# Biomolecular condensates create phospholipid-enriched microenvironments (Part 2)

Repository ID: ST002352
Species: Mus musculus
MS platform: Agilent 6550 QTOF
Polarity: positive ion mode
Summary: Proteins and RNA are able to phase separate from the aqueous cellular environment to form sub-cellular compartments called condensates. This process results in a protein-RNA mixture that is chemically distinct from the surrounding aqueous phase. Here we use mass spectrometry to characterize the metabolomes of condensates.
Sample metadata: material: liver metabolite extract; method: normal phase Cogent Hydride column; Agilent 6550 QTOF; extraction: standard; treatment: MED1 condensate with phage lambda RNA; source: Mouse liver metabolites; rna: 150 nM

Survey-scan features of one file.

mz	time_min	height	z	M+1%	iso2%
415.2	4.89	3.5e4	-	-	-
241.2	4.91	2.9e4	-	-	-
271.2	4.91	2.2e4	-	-	-
353.2	4.92	2.5e4	-	-	-
333.1	4.92	2.2e4	-	-	-
255.2	4.94	2.7e4	-	-	-
297.2	4.94	2.2e4	-	-	-
901.2	4.96	4.4e4	-	-	-
992.7	4.96	3.4e4	-	-	-
269.2	4.96	3.4e4	-	-	-
332.1	4.96	3.0e4	-	-	-
177.1	4.96	2.1e4	-	-	-
313.3	4.97	2.3e4	-	-	-
952.7	5.14	3.2e4	-	-	-
925.2	5.14	2.5e4	-	-	-
964.7	5.22	2.5e4	-	-	-
1154.3	5.25	4.8e4	-	-	-
490.3	5.30	4.3e4	-	-	-
365.2	5.32	4.3e4	-	-	-
418.3	5.35	2.7e4	-	-	-
936.7	5.44	2.8e4	-	-	-
592.4	5.44	2.1e4	-	-	-
638.1	5.47	2.3e4	-	-	-
930.2	5.49	4.8e4	-	-	-
922.7	5.49	2.9e4	-	-	-
901.2	5.49	2.6e4	-	-	-
333.1	5.49	2.2e4	-	-	-
1036.8	5.55	4.2e4	1	56	-
582.2	5.59	3.4e4	-	-	-
463.3	5.63	4.0e4	-	-	-
265.1	5.67	2.6e4	-	-	-
1008.7	5.74	3.2e4	-	-	-
534.3	5.90	4.0e4	-	-	-
980.7	5.90	3.0e4	-	-	-
966.7	5.90	2.2e4	-	-	-
409.2	5.93	3.1e4	-	-	-
462.3	5.95	3.4e4	-	-	-
59.1	5.97	4.9e4	-	-	-
1080.8	6.02	4.0e4	1	57	-
549.4	6.02	3.6e4	-	-	-
298.2	6.07	3.1e4	-	-	-
316.2	6.08	2.4e4	-	-	-
485.9	6.10	3.2e4	-	-	-
266.1	6.13	3.9e4	-	-	-
1052.8	6.17	2.8e4	-	-	-
1024.7	6.31	3.0e4	-	-	-
571.4	6.38	3.7e4	-	-	-
1124.8	6.41	3.6e4	-	-	-
460.1	6.43	3.8e4	-	-	-
578.3	6.43	2.9e4	-	-	-
507.9	6.50	4.5e4	-	-	-
415.3	6.51	4.3e4	-	-	-
506.3	6.51	2.9e4	-	-	-
793.2	6.68	4.2e4	-	-	-
1335.3	6.68	3.6e4	-	-	-
1043.2	6.68	2.9e4	-	-	-
418.2	6.68	2.7e4	-	-	-
962.2	6.68	2.2e4	-	-	-
593.4	6.71	4.0e4	-	-	-
593.9	6.71	2.8e4	-	-	-
1168.8	6.73	2.8e4	-	-	-
59.1	6.93	2.6e4	-	-	-
550.3	6.94	2.6e4	-	-	-
615.5	6.99	4.1e4	-	-	-
616.0	7.01	2.8e4	-	-	-
284.1	7.04	2.7e4	-	-	-
601.4	7.14	2.9e4	-	-	-
587.4	7.27	2.9e4	-	-	-
637.5	7.29	4.3e4	-	-	-
638.0	7.29	3.1e4	-	-	-
580.2	7.47	4.3e4	-	-	-
660.0	7.52	3.3e4	-	-	-
659.5	7.54	4.4e4	-	-	-
609.4	7.54	3.9e4	-	-	-
402.3	7.57	3.1e4	-	-	-
59.1	7.64	2.6e4	-	-	-
645.5	7.65	3.0e4	-	-	-
681.5	7.75	3.9e4	-	-	-
631.5	7.77	4.5e4	-	-	-
209.1	7.84	3.6e4	-	-	-
703.5	7.98	3.4e4	-	-	-
653.5	8.00	4.6e4	-	-	-
188.1	8.00	4.3e4	-	-	-
654.0	8.00	3.6e4	-	-	-
205.1	8.00	3.6e4	-	-	-
319.1	8.02	3.4e4	-	-	-
608.1	8.07	2.8e4	-	-	-
351.2	8.12	4.4e4	-	-	-
689.5	8.12	2.8e4	-	-	-
859.2	8.15	3.9e4	-	-	-
1260.9	8.17	4.8e4	1	63	-
405.0	8.18	3.4e4	-	-	-
725.5	8.22	3.4e4	-	-	-
726.0	8.22	2.6e4	-	-	-
676.0	8.25	4.2e4	-	-	-
901.2	8.30	2.5e4	-	-	-
165.1	8.33	3.5e4	-	-	-
136.1	8.33	3.2e4	-	-	-
711.5	8.33	2.6e4	-	-	-
283.1	8.35	4.8e4	-	-	-
542.3	8.38	2.5e4	-	-	-
1304.9	8.41	2.5e4	-	-	-
747.5	8.45	2.6e4	-	-	-
698.0	8.48	3.8e4	-	-	-
144.1	8.48	2.3e4	-	-	-
697.5	8.50	4.9e4	-	-	-
564.4	8.55	2.7e4	-	-	-
276.1	8.56	4.0e4	-	-	-
133.0	8.58	4.5e4	-	-	-
546.3	8.61	2.4e4	-	-	-
388.3	8.61	2.3e4	-	-	-
360.2	8.61	2.2e4	-	-	-
374.3	8.63	2.4e4	-	-	-
402.3	8.63	2.2e4	-	-	-
399.4	8.65	2.8e4	-	-	-
586.4	8.71	2.1e4	-	-	-
720.0	8.73	3.5e4	-	-	-
372.1	8.73	2.8e4	-	-	-
719.5	8.74	4.1e4	-	-	-
534.3	8.78	3.5e4	-	-	-
145.1	8.81	2.1e4	-	-	-
416.3	8.81	2.0e4	-	-	-
391.3	8.81	1.9e4	-	-	-
430.3	8.81	1.8e4	-	-	-
192.1	8.83	3.6e4	-	-	-
322.1	8.83	3.4e4	-	-	-
382.1	8.83	2.8e4	-	-	-
546.3	8.83	2.6e4	-	-	-
388.3	8.83	2.4e4	-	-	-
374.3	8.83	2.4e4	-	-	-
360.2	8.83	2.3e4	-	-	-
390.2	8.83	2.2e4	-	-	-
386.3	8.83	1.6e4	-	-	-
834.6	8.85	4.6e4	1	52	-
830.6	8.85	2.3e4	-	-	-
121.1	8.88	2.0e4	-	-	-
888.6	8.89	2.2e4	-	-	-
804.6	8.91	3.0e4	-	-	-
512.2	8.93	3.4e4	-	-	-
495.2	8.98	3.6e4	-	-	-
174.1	8.98	2.5e4	-	-	-
742.0	8.98	2.4e4	-	-	-
341.2	8.99	2.5e4	-	-	-
308.1	9.01	3.1e4	-	-	-
356.1	9.01	2.2e4	-	-	-
641.1	9.01	2.0e4	-	-	-
852.2	9.03	2.0e4	-	-	-
206.1	9.04	3.7e4	-	-	-
862.6	9.04	3.6e4	-	-	-
864.6	9.06	2.7e4	-	-	-
146.0	9.09	2.1e4	-	-	-
255.2	9.11	1.9e4	-	-	-
302.0	9.13	4.3e4	-	-	-
172.1	9.13	2.4e4	-	-	-
631.1	9.14	3.6e4	-	-	-
556.3	9.14	3.5e4	-	-	-
324.1	9.14	2.1e4	-	-	-
227.2	9.14	1.8e4	-	-	-
269.2	9.16	1.9e4	-	-	-
491.0	9.18	1.8e4	-	-	-
732.6	9.19	2.9e4	-	-	-
148.1	9.21	4.8e4	-	-	-
332.1	9.21	4.0e4	-	-	-
763.5	9.21	2.7e4	-	-	-
241.2	9.21	2.2e4	-	-	-
213.2	9.21	1.9e4	-	-	-
379.8	9.22	3.3e4	-	-	-
223.1	9.22	2.2e4	-	-	-
764.0	9.22	2.1e4	-	-	-
315.3	9.22	1.7e4	-	-	-
317.1	9.26	4.2e4	-	-	-
402.3	9.28	2.9e4	-	-	-
430.3	9.28	2.1e4	-	-	-
388.3	9.28	1.8e4	-	-	-
418.3	9.28	1.7e4	-	-	-
360.2	9.29	3.2e4	-	-	-
388.3	9.29	2.5e4	-	-	-
430.4	9.29	2.3e4	-	-	-
416.3	9.29	2.3e4	-	-	-
386.3	9.29	2.1e4	-	-	-
444.3	9.29	2.0e4	-	-	-
390.2	9.29	2.0e4	-	-	-
145.1	9.29	2.0e4	-	-	-
374.3	9.29	1.9e4	-	-	-
444.4	9.29	1.9e4	-	-	-
372.3	9.29	1.8e4	-	-	-
432.3	9.29	1.8e4	-	-	-
372.3	9.29	1.8e4	-	-	-
488.4	9.29	1.7e4	-	-	-
332.2	9.29	1.7e4	-	-	-
458.3	9.29	1.6e4	-	-	-
400.3	9.29	1.6e4	-	-	-
418.3	9.29	1.5e4	-	-	-
428.3	9.29	1.5e4	-	-	-
446.3	9.29	1.5e4	-	-	-
432.3	9.29	1.4e4	-	-	-
400.3	9.29	1.4e4	-	-	-
460.3	9.29	1.4e4	-	-	-
446.3	9.29	1.3e4	-	-	-
391.3	9.31	3.1e4	-	-	-
532.3	9.31	2.9e4	-	-	-
754.4	9.31	2.7e4	-	-	-
374.3	9.31	2.7e4	-	-	-
376.2	9.31	2.6e4	-	-	-
416.3	9.31	2.4e4	-	-	-
196.1	9.31	2.1e4	-	-	-
344.2	9.31	1.9e4	-	-	-
386.3	9.31	1.9e4	-	-	-
330.2	9.31	1.9e4	-	-	-
414.3	9.31	1.8e4	-	-	-
458.4	9.31	1.7e4	-	-	-
188.1	9.31	1.6e4	-	-	-
316.2	9.31	1.5e4	-	-	-
472.4	9.31	1.4e4	-	-	-
414.4	9.31	1.3e4	-	-	-
174.1	9.32	3.2e4	-	-	-
647.1	9.32	2.3e4	-	-	-
358.1	9.32	2.1e4	-	-	-
700.3	9.32	1.5e4	-	-	-
649.1	9.32	1.3e4	-	-	-
600.3	9.34	2.5e4	-	-	-
190.1	9.39	3.2e4	-	-	-
505.7	9.39	2.2e4	-	-	-
703.0	9.39	1.8e4	-	-	-
666.4	9.39	1.6e4	-	-	-
506.0	9.41	1.6e4	-	-	-
206.1	9.42	2.8e4	-	-	-
327.3	9.42	1.3e4	-	-	-
699.0	9.46	4.7e4	1	36	-
643.1	9.46	1.9e4	-	-	-
786.0	9.46	1.7e4	-	-	-
641.1	9.47	4.2e4	-	-	-
701.0	9.47	1.9e4	-	-	-
227.2	9.49	2.3e4	-	-	-
306.1	9.51	4.2e4	-	-	-
271.2	9.51	1.6e4	-	-	-
241.2	9.52	2.7e4	-	-	-
121.1	9.52	2.6e4	-	-	-
255.2	9.52	2.4e4	-	-	-
285.2	9.52	2.0e4	-	-	-
61.0	9.52	1.8e4	-	-	-
297.3	9.52	1.7e4	-	-	-
213.2	9.54	2.0e4	-	-	-
299.3	9.54	1.8e4	-	-	-
210.1	9.54	1.7e4	-	-	-
274.1	9.54	1.7e4	-	-	-
654.3	9.54	1.6e4	-	-	-
415.2	9.54	1.6e4	-	-	-
177.1	9.56	3.9e4	-	-	-
269.2	9.56	2.4e4	-	-	-
147.1	9.56	2.0e4	-	-	-
262.1	9.56	1.9e4	-	-	-
313.3	9.56	1.9e4	-	-	-
268.1	9.56	1.8e4	-	-	-
283.3	9.56	1.7e4	-	-	-
233.1	9.56	1.6e4	-	-	-
401.8	9.57	4.5e4	-	-	-
224.1	9.57	4.1e4	-	-	-
251.0	9.57	2.7e4	-	-	-
333.1	9.57	2.1e4	-	-	-
227.2	9.57	2.1e4	-	-	-
222.1	9.57	2.0e4	-	-	-
306.1	9.57	1.7e4	-	-	-
159.1	9.59	4.7e4	-	-	-
176.1	9.59	2.9e4	-	-	-
279.1	9.59	2.8e4	-	-	-
316.1	9.59	1.9e4	-	-	-
134.1	9.61	2.6e4	-	-	-
146.1	9.71	3.0e4	-	-	-
201.1	9.72	4.5e4	-	-	-
365.2	9.75	4.7e4	-	-	-
322.1	9.77	3.9e4	-	-	-
179.0	9.79	4.3e4	-	-	-
794.0	9.87	4.3e4	-	-	-
423.8	9.89	4.8e4	-	-	-
89.1	9.89	2.5e4	-	-	-
259.1	9.90	3.1e4	-	-	-
102.1	9.94	4.7e4	-	-	-
59.1	9.94	3.2e4	-	-	-
641.1	9.94	2.9e4	-	-	-
318.3	9.94	2.0e4	-	-	-
176.1	9.95	2.3e4	-	-	-
306.1	9.97	3.9e4	-	-	-
176.1	9.99	4.8e4	-	-	-
106.0	10.00	2.8e4	-	-	-
816.1	10.07	2.6e4	-	-	-
815.6	10.09	3.1e4	-	-	-
340.1	10.13	2.7e4	-	-	-
224.1	10.13	2.2e4	-	-	-
118.1	10.15	4.9e4	-	-	-
131.1	10.15	3.2e4	-	-	-
345.1	10.15	3.2e4	-	-	-
504.3	10.15	1.7e4	-	-	-
445.8	10.17	3.8e4	-	-	-
565.3	10.17	3.0e4	-	-	-
519.5	10.17	2.0e4	-	-	-
252.1	10.18	3.2e4	-	-	-
306.1	10.20	2.4e4	-	-	-
873.5	10.22	3.9e4	-	-	-
262.2	10.23	2.5e4	-	-	-
351.2	10.25	2.7e4	-	-	-
173.1	10.30	3.3e4	-	-	-
622.4	10.40	3.2e4	-	-	-
84.0	10.47	3.6e4	-	-	-
385.1	10.48	4.7e4	-	-	-
291.1	10.48	2.6e4	-	-	-
173.1	10.53	3.1e4	-	-	-
520.3	10.55	4.6e4	-	-	-
131.1	10.56	3.5e4	-	-	-
351.2	10.58	3.1e4	-	-	-
60.0	10.58	2.3e4	-	-	-
666.4	10.60	4.6e4	-	-	-
159.1	10.60	4.6e4	-	-	-
118.1	10.60	4.4e4	-	-	-
467.3	10.60	4.1e4	-	-	-
249.1	10.60	3.7e4	-	-	-
174.1	10.60	2.7e4	-	-	-
222.1	10.62	3.8e4	-	-	-
129.1	10.62	2.6e4	-	-	-
504.3	10.63	4.5e4	-	-	-
321.1	10.63	2.8e4	-	-	-
426.4	10.65	3.4e4	-	-	-
653.4	10.66	2.7e4	-	-	-
661.1	10.83	3.8e4	-	-	-
625.1	10.86	3.5e4	-	-	-
153.1	11.18	3.2e4	-	-	-
316.2	11.21	3.1e4	-	-	-
548.3	11.21	2.6e4	-	-	-
268.2	11.23	2.7e4	-	-	-
176.1	11.24	4.1e4	-	-	-
262.1	11.26	3.0e4	-	-	-
970.2	11.26	2.5e4	-	-	-
191.1	11.28	3.3e4	-	-	-
141.1	11.29	4.6e4	-	-	-
159.1	11.31	3.4e4	-	-	-
222.1	11.31	3.4e4	-	-	-
570.9	11.36	4.8e4	-	-	-
269.2	11.36	2.2e4	-	-	-
145.1	11.38	3.3e4	-	-	-
173.1	11.41	3.2e4	-	-	-
533.3	11.41	3.2e4	-	-	-
265.0	11.43	2.7e4	-	-	-
321.1	11.43	2.5e4	-	-	-
302.2	11.44	2.4e4	-	-	-
111.1	11.46	2.4e4	-	-	-
125.1	11.47	5.0e4	-	-	-
238.2	11.47	1.9e4	-	-	-
224.1	11.51	2.5e4	-	-	-
307.6	11.52	1.9e4	-	-	-
101.1	11.52	1.7e4	-	-	-
366.2	11.54	2.6e4	-	-	-
60.0	11.54	2.2e4	-	-	-
252.2	11.56	1.8e4	-	-	-
196.1	11.57	3.3e4	-	-	-
254.2	11.57	2.6e4	-	-	-
153.1	11.57	1.7e4	-	-	-
202.1	11.59	2.4e4	-	-	-
232.1	11.59	2.2e4	-	-	-
224.2	11.59	2.0e4	-	-	-
169.1	11.59	1.9e4	-	-	-
155.1	11.59	1.8e4	-	-	-
555.4	11.61	3.3e4	-	-	-
260.2	11.62	4.0e4	-	-	-
210.2	11.62	2.7e4	-	-	-
192.2	11.64	3.1e4	-	-	-
555.9	11.64	1.8e4	-	-	-
508.2	11.66	3.2e4	-	-	-
139.1	11.67	4.8e4	-	-	-
629.2	11.76	3.4e4	-	-	-
257.9	11.76	1.9e4	-	-	-
357.1	11.76	1.9e4	-	-	-
198.2	11.77	3.5e4	-	-	-
681.2	11.77	3.1e4	-	-	-
655.4	11.77	2.4e4	-	-	-
433.2	11.77	1.8e4	-	-	-
739.2	11.79	3.5e4	-	-	-
634.9	11.81	3.0e4	-	-	-
178.1	11.81	2.3e4	-	-	-
635.4	11.81	2.0e4	-	-	-
350.2	11.81	1.5e4	-	-	-
155.2	11.82	1.9e4	-	-	-
555.4	11.84	1.6e4	-	-	-
274.2	11.84	1.5e4	-	-	-
202.2	11.86	2.7e4	-	-	-
259.1	11.86	1.2e4	-	-	-
614.9	11.87	3.6e4	-	-	-
385.3	11.87	1.2e4	-	-	-
343.3	11.87	1.2e4	-	-	-
337.9	11.89	4.8e4	-	-	-
577.4	11.89	2.6e4	-	-	-
150.1	11.89	2.1e4	-	-	-
249.2	11.89	1.5e4	-	-	-
577.9	11.90	1.7e4	-	-	-
624.1	11.90	1.5e4	-	-	-
905.1	11.90	1.3e4	-	-	-
203.1	11.90	1.2e4	-	-	-
234.1	11.92	3.4e4	-	-	-
309.0	11.92	2.9e4	-	-	-
921.2	11.94	2.9e4	-	-	-
473.3	11.95	2.1e4	-	-	-
